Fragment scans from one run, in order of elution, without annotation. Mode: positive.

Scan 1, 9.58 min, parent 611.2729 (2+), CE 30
86.0969 100
110.0717 11
143.1168 14
171.1127 24
228.1343 49
241.0761 8
253.0941 13
299.1737 9
313.2229 15
356.1018 9
427.1362 11
486.1895 5
487.1976 5
505.2051 15
514.1861 5
558.1804 8
608.2147 7
629.2152 8
679.2429 7
810.2868 9
881.3185 9
1108.4426 9

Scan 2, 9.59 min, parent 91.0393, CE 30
59.0310 67
65.0395 8
72.0818 100
73.0462 30
77.0410 29

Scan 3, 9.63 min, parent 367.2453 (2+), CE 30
72.0818 7
83.0496 100
84.0528 4
97.7282 9
98.0967 5
113.0603 4
115.0753 10
116.1077 17
123.0804 5
127.0759 4
158.1172 69
159.1215 5
233.1542 3
234.7254 4
261.5825 3
308.6750 3
551.4749 3
568.5284 3

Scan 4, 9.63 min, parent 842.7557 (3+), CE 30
287.1510 15
304.1778 17
550.3219 16
627.7954 27
628.3179 13
628.8111 14
636.3115 57
636.8129 26
641.7955 19
665.3358 55
693.3611 14
756.4267 20
776.8796 13
885.4521 21
908.4566 23
956.5089 30
1027.5452 25
1114.5581 100
1115.5813 54
1116.5721 22
1227.6659 35
1228.6865 25

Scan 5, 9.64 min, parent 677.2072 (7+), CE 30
519.2883 60
688.8635 52
787.9218 100
788.4044 92
805.5602 50
868.7491 59
886.3524 76
2312.0010 58

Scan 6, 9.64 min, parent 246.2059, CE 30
51.0818 34
58.0660 66
69.9884 100
74.0977 37
93.0708 58
99.0621 35
101.0603 43
107.0860 70
109.0658 53
123.1167 49
133.1012 53
137.0965 41
153.9220 61
169.0871 66
193.1239 40
201.1389 46
211.1310 39
226.8945 53
231.9702 49

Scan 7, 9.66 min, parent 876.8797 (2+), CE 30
129.1025 33
172.0726 28
175.1081 89
199.0717 32
227.0664 59
231.0980 24
243.1449 25
271.1419 35
284.0883 33
289.1505 56
353.1125 45
454.1944 100
468.1322 29
504.1612 26
601.2612 28
686.3499 43
714.3455 37
797.3829 46
944.4474 25
1104.3936 26
1232.5764 55
1233.5621 30

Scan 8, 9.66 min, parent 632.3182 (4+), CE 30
300.0491 39
347.1291 39
369.4214 34
454.7372 37
636.8130 64
641.7955 39
644.4562 38
665.3395 100
666.3498 61
680.6890 82
681.0091 43
681.3463 55
692.8593 52
726.3742 44
1076.9296 41
1534.8822 39
2299.9236 40

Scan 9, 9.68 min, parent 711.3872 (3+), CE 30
166.0486 52
183.0778 60
186.1240 50
200.1018 100
213.0881 24
242.1482 44
243.1341 37
244.0934 24
271.1419 19
336.2052 29
341.1471 38
407.2451 21
455.2159 41
472.2418 48
599.3221 20
769.4172 26
906.4861 31
1005.5674 31
1104.6372 37
1105.6128 42
1316.6827 20
1325.7010 29

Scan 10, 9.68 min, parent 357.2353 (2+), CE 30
57.0709 25
61.0112 7
71.0864 25
73.0296 6
75.0271 19
77.0064 5
80.0551 15
85.1019 21
87.0451 6
89.0605 100
93.0376 11
95.0169 7
102.0677 19
117.0737 22
124.0811 9
131.0882 5
133.0864 70
135.0834 7
146.0942 7
155.0987 9
177.1132 19
263.0188 15

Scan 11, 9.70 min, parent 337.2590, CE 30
292.2009 100
293.2028 10

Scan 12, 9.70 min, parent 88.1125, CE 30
56.0504 5
70.0657 100
72.0452 3
72.9988 9

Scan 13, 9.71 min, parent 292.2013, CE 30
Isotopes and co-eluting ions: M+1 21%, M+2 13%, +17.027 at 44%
57.0704 2
97.0654 1
115.0753 1
125.0715 1
126.0550 1
149.0233 1
208.1457 1
209.1289 13
210.1307 1
218.1292 6
234.8824 1
274.1908 2
292.2010 100

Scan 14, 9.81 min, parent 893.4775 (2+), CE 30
185.1648 48
213.1595 27
216.0971 25
219.1352 21
270.1074 49
389.1846 48
417.1740 34
502.2662 21
635.3071 21
723.3720 19
1123.6442 100
1124.6478 50
1125.6517 18
1145.6129 51
1146.6064 38
1151.6715 55
1152.6370 29
1363.7163 22
1420.7733 30
1421.7664 26
1539.8575 27
1540.8378 23

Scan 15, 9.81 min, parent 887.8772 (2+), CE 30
136.0754 81
159.0910 57
186.0879 45
214.1185 21
221.1298 70
229.0919 53
233.0934 22
237.1245 100
244.1079 44
246.0913 32
249.1214 21
251.1022 25
257.1259 21
279.1004 66
317.1259 25
361.1191 21
399.1598 26
432.1530 25
578.1896 21
595.2243 24
763.2804 23
879.3614 21

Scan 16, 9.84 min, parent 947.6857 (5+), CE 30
776.3869 39
787.9008 28
788.4044 68
797.4040 31
935.8350 29
944.4747 35
944.6949 34
945.0806 29
951.9796 28
995.5416 34
1091.7965 44
1095.3292 41
1095.5699 54
1095.8108 100
1096.0861 58
1096.3270 31
1096.5681 28
1119.5504 28
1403.7456 28
1574.8268 35
1575.8350 34
1620.1178 32

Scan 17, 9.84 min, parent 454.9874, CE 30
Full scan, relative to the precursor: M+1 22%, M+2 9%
289.0294 4
317.0242 9
331.0043 3
345.0227 100
346.0223 13
359.0389 3
363.0339 28
364.0330 4
377.0488 6
408.9811 4
426.9944 58
427.9999 8
445.0020 6

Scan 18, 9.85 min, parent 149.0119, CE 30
56.9236 13
84.9604 100
99.8874 14
102.9698 14
105.9350 26
106.9935 25
111.0233 28
125.0025 16
135.1042 20

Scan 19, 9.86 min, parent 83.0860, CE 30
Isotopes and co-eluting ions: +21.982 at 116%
55.0552 100
56.0503 11

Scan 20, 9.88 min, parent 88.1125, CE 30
56.0502 3
70.0657 100
72.9988 11

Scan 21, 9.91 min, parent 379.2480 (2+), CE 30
57.0709 8
61.0112 3
71.0863 9
71.3914 5
73.0657 5
75.0271 4
80.0552 16
85.1018 5
87.0451 7
89.0604 100
90.0638 4
93.0376 4
102.0678 18
117.0738 7
124.0811 11
133.0865 61
134.0897 4
135.0834 4
146.0942 6
155.0987 5
177.1131 20
345.1563 6

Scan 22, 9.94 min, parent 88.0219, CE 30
56.0502 5
69.0707 5
70.0662 100
72.9988 9

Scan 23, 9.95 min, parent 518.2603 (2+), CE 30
84.0813 13
86.0970 14
129.1021 85
130.0650 26
132.0803 29
136.0760 46
159.0909 99
170.0613 59
226.1540 100
244.1658 14
260.1956 32
285.0855 21
357.2525 82
363.7894 17
381.7988 27
382.1032 19
394.1252 12
400.1146 19
426.8012 19
535.1773 18
767.1351 12
770.6334 12

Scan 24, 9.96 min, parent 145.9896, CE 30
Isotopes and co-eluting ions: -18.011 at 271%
72.9379 88
113.9641 94
118.9683 100

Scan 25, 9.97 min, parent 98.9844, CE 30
55.0552 1
58.0299 1
70.0657 1
71.0499 1
81.0707 1
98.9846 100

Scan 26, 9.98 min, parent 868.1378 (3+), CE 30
186.1240 25
195.0756 29
200.1012 21
213.0881 27
230.1148 100
242.1513 51
243.1341 26
313.1885 22
341.1461 70
358.1696 82
455.2158 24
471.2602 23
472.2393 97
473.2459 24
670.3647 21
769.4374 26
906.4860 22
1005.5657 39
1104.6334 53
1105.6008 35
1575.8329 31
1576.8442 29

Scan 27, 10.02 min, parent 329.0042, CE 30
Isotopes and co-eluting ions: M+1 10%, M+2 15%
57.0709 5
59.0322 4
61.0112 3
71.0863 5
73.0479 3
75.0271 12
91.0577 4
93.0376 8
97.1017 3
98.9845 100
105.0737 3
174.9931 11
176.9904 4
283.1823 4

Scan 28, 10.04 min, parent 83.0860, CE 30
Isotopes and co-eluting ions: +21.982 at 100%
53.0394 4
55.0553 100
56.0505 8
70.9467 3

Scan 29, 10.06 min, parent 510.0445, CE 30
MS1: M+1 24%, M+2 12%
190.0306 4
192.0109 18
208.0062 5
217.0424 20
222.9808 39
230.0156 4
240.9903 75
243.0227 9
245.0366 6
254.9704 27
256.9696 5
271.0150 8
272.9806 4
284.0601 11
285.0669 18
289.0291 100
290.0298 9
300.9582 23
307.0356 24
317.0403 5
321.0561 4
363.0469 8

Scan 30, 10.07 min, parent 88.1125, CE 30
56.0502 5
60.0818 4
70.0657 100
72.0452 4
72.9988 10

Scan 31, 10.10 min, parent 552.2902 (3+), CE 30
120.0806 100
121.0834 6
129.1030 15
156.0762 6
209.1404 6
223.1553 5
233.1644 34
234.1670 6
237.1345 21
251.1513 9
269.1622 42
270.1622 7
365.2284 6
464.3036 5
570.7979 5
625.3856 6
653.2501 5
800.3167 6
880.4258 6
899.3839 8
931.4250 7
1027.4829 5

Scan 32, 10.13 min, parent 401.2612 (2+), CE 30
73.0290 7
80.0550 17
87.0443 7
88.0763 4
89.0605 100
90.0638 3
97.0655 4
102.0682 17
111.0733 4
124.0809 12
131.0711 4
133.0866 70
134.0897 3
146.0942 6
147.0840 3
155.0987 9
169.0871 4
175.0963 4
177.1130 19
299.2768 6
331.3015 4

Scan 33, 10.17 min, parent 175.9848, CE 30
72.9379 9
73.9384 3
74.9387 6
84.9606 8
88.0222 100
89.0255 4
98.9600 5
100.9591 3
113.9642 9
114.9573 48
115.9645 27
116.9718 21
117.9802 39
130.0327 79
131.0362 6
132.9671 18
133.9747 5
142.9601 4
143.9589 8
149.0238 3
160.9738 3
161.9691 11

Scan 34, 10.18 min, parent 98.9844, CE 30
55.0552 1
58.0299 1
70.0657 1
71.0499 1
83.0862 1
98.9846 100

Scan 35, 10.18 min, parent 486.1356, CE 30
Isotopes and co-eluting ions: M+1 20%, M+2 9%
70.0524 13
91.0544 4
116.0711 4
120.0813 7
122.0276 15
134.0264 9
148.0753 11
160.0430 100
176.0716 55
217.0638 20
220.0423 8
279.0783 4
318.7929 5
335.1088 5
336.8025 5

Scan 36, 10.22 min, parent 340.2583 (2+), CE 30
57.0709 9
70.7233 9
71.0863 5
75.0271 5
85.1018 5
96.0816 4
113.1082 6
114.0921 100
115.0952 6
209.1663 10
226.1927 4
228.1608 6
322.2491 13
323.2332 4
331.2557 8
435.3336 13
436.3154 11
452.3646 5
453.3426 11
548.4169 4
566.4240 16
567.4371 4

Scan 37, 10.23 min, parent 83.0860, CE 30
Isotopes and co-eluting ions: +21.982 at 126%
53.0394 5
55.0553 100
56.0503 9

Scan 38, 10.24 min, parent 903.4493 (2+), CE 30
129.1031 100
171.1133 7
197.1648 6
242.1483 14
311.1744 6
327.2384 8
329.1840 7
337.2242 25
355.2349 16
720.3772 5
950.4494 7
1233.5620 5
1277.6074 42
1278.6042 27
1364.6332 22
1365.6377 12
1433.6447 5
1451.6793 61
1452.6741 40
1453.6648 12
1564.7482 19
1565.7285 14

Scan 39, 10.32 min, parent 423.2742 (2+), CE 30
73.0296 6
80.0552 14
87.0443 6
89.0605 100
90.0638 4
97.7273 8
102.0678 17
124.0812 12
133.0865 69
146.0942 7
155.0987 8
177.1132 19
221.1392 4
234.6640 4

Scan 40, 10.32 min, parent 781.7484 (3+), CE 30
203.1397 66
265.1169 46
293.1123 83
313.1517 26
589.8480 23
710.3932 48
710.8992 31
745.9218 37
746.4022 45
859.4489 45
859.9522 40
860.4547 24
868.4576 100
868.9653 69
869.4539 42
869.9648 24
911.0070 30
925.0146 28
925.4951 25
1150.6682 37
1178.6692 91
1179.6749 64

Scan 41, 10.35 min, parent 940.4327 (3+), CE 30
232.1310 15
686.3817 26
944.4418 27
1001.9762 100
1002.4558 97
1002.9672 52
1003.4731 17
1059.0178 16
1059.5023 18
1116.0409 35
1116.5288 49
1117.0243 27
1158.5519 24
1202.0479 21
1202.5543 27
1203.0580 15
1230.5806 18
1231.0554 18
1281.0664 21
1294.5872 28
1295.1078 28
1295.5817 20

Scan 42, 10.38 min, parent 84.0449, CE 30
55.0552 57
56.0503 23
84.0448 100

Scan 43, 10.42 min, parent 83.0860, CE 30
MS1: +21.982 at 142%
53.0394 3
55.0552 100
56.0502 12

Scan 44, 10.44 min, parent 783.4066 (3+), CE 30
197.1283 45
201.0878 32
243.1340 100
249.1215 27
270.1073 19
272.0884 34
277.1165 28
290.0989 50
385.1374 39
403.1420 60
516.2364 37
914.4896 25
935.4772 26
935.9958 24
957.0088 35
957.5199 30
971.0051 62
971.5210 49
972.0184 24
1000.5009 18
1031.0525 20
1045.0389 25

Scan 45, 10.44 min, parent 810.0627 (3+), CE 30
197.1280 28
201.0875 21
239.8031 14
243.1342 100
249.1251 24
272.0887 28
277.1209 16
290.0995 37
385.1318 26
403.1452 51
516.2379 19
834.4626 15
862.4692 16
926.9923 18
948.5070 19
957.5198 15
962.0037 22
962.5132 31
962.9949 18
979.0074 14
1035.5265 19
1086.5465 16

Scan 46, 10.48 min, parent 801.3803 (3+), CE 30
183.1497 36
197.1280 31
211.1426 34
219.1134 29
243.1341 100
272.0887 37
318.1030 27
344.1791 75
517.7319 27
681.5657 28
844.4044 32
989.4623 31
1027.5140 34
1342.7568 31
1813.7217 34
2184.7600 39

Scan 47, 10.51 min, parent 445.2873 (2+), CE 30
70.2988 9
74.0971 3
80.0551 9
87.0450 12
89.0605 100
90.0638 3
102.0679 18
124.0806 13
131.0697 5
133.0864 74
146.0942 3
155.0985 14
169.0871 3
175.1139 5
177.1133 21
283.1732 3
301.2953 7
357.3543 8
372.3344 3
445.2855 3
609.4115 3
768.2649 3

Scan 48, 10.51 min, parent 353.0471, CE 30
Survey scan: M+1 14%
112.0523 1
133.0691 2
156.0836 1
181.0636 2
297.2639 2
353.0496 100

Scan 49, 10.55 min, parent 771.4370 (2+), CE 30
169.1327 91
183.1497 14
197.1277 96
198.1318 10
211.1453 13
284.1610 13
302.1698 100
303.1737 13
784.4345 10
903.4993 22
931.5146 35
932.5109 21
1002.5599 54
1003.5851 28
1030.5625 53
1031.5649 31
1212.7288 79
1213.7308 51
1214.7347 20
1240.7209 45
1241.7191 33
1242.7085 13

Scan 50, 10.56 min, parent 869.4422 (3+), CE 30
518.2798 75
519.2772 41
545.7589 26
554.2736 62
562.7840 100
563.2806 42
568.2711 27
610.8121 35
619.3187 45
619.8306 43
677.3326 32
761.4037 45
1016.0217 36
1051.0590 26
1051.5439 34
1066.0519 26
1183.6420 38
1211.5881 30
1324.6486 27
1341.6841 67
1342.7101 56
1343.6906 41

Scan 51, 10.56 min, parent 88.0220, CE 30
56.0506 4
69.0706 5
70.0663 100
72.9988 9

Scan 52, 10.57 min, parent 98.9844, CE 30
55.0552 1
70.0663 1
71.0499 2
83.0862 1
98.9846 100

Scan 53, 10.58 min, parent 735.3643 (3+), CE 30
184.1079 34
209.0916 62
216.0964 42
226.1184 100
229.1182 51
244.1295 49
246.1425 36
344.1186 34
359.1550 43
462.1664 40
733.2744 42
800.4025 46
800.9182 38
814.3931 59
814.9003 63
849.9470 38
853.4360 34
1183.6420 35
1211.5881 65
1324.6486 40
1341.6945 73
1342.7102 60

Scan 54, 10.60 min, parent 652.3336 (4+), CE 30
187.6018 37
362.3065 41
466.7328 35
518.2798 91
554.7689 60
562.7864 76
563.2806 39
610.8264 38
677.3494 69
677.6839 100
707.4066 38
982.5031 40
1016.0217 44
1700.9525 45
1917.9354 45

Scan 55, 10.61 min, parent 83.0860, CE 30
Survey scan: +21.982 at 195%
53.0394 3
55.0553 100
56.0503 7

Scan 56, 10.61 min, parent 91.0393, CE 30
58.0341 11
59.0309 100
65.0395 12
72.0819 95
73.0459 51
74.9951 11
77.0411 45
87.9886 9

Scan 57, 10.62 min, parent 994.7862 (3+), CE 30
262.0726 21
686.3793 40
944.4448 28
1001.9734 100
1002.4577 91
1002.9622 53
1058.4991 19
1059.0234 26
1116.0366 52
1116.5320 48
1117.0262 43
1117.5321 25
1158.5643 26
1159.5671 19
1202.0469 40
1202.5502 55
1203.0338 21
1281.0790 20
1294.5925 29
1295.1071 35
1295.6034 34
1330.6146 25

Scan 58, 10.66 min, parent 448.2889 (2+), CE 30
70.0657 100
72.8517 4
85.1018 11
86.0969 43
88.0763 5
97.0655 6
101.0603 6
132.1019 19
149.0233 6
151.0751 5
169.1330 16
197.1307 9
328.2232 7
427.2783 6
454.0483 4
455.2713 19
540.3613 28
541.3599 5
568.3631 81
569.3650 17
736.4866 17
737.4924 10

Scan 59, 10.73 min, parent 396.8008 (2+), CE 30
71.5846 5
97.0655 4
114.0923 100
209.1661 14
226.1927 11
228.1608 9
318.7929 6
322.2489 9
336.8025 5
339.2784 5
341.2428 6
387.7980 9
388.2982 8
435.3316 12
436.3240 9
452.3555 6
453.3426 10
548.4169 9
549.4049 10
566.4304 16
567.4371 4
679.5116 10

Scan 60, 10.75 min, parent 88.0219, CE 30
56.0502 4
69.0706 5
70.0657 100
72.9988 9

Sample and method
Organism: Homo sapiens
Acquired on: Agilent 6545 QTOF
Sample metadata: extract: 80% methanol; genotype: KDM2B knockdown (shKDM2B); material: breast cancer cells; strain: MDA-MB-231; chromatography: Reversed phase; Agilent InfityLab Poroshell 120 SB-C18 (100 x 2.1mm, 2.7um)
Title: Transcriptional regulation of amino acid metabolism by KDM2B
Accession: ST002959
